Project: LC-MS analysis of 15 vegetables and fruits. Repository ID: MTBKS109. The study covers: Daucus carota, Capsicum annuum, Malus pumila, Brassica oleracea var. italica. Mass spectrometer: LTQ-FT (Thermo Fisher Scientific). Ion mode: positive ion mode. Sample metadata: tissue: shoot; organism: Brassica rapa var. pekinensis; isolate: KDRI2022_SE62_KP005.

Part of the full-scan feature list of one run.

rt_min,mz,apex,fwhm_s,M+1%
48.54,549.182,1.8e4,16,-
48.54,440.241,1.2e4,19,-
48.54,962.241,7.8e3,25,-
48.54,216.123,4.6e3,108,-
48.59,475.180,2.3e4,19,-
48.59,457.169,1.8e4,16,-
48.59,1055.391,1.1e4,39,-
48.59,492.213,1.0e4,15,-
48.59,434.201,8.5e3,12,-
48.59,417.175,7.5e3,12,-
48.64,443.146,1.5e4,19,-
48.64,425.651,1.3e4,16,-
48.64,387.126,1.2e4,12,-
48.64,537.158,8.6e3,16,-
48.70,477.196,3.5e4,17,-
48.70,494.222,1.9e4,17,-
48.74,600.294,3.4e4,21,-
48.74,205.097,5.9e3,17,-
48.74,763.191,5.6e3,23,-
48.80,793.194,5.6e4,20,36
48.80,575.186,4.7e4,17,26
48.80,777.221,4.2e4,20,45
48.80,742.253,2.8e4,20,-
48.80,592.213,1.8e4,17,-
48.80,613.144,1.4e4,23,36
48.80,339.108,9.7e3,20,-
48.80,597.168,6.2e3,14,-
48.80,394.243,6.0e3,17,-
48.87,723.212,5.9e4,17,36
48.87,508.153,4.6e4,14,-
48.87,934.298,2.9e4,28,40
48.87,387.142,2.6e4,17,-
48.87,933.300,1.8e4,14,-
48.87,371.167,1.6e4,14,-
48.93,718.252,3.4e4,17,-
48.93,693.201,1.9e4,21,33
48.93,385.186,4.9e3,17,-
48.98,438.232,1.4e4,17,-
48.98,727.243,1.4e4,16,-
48.98,632.284,9.7e3,24,-
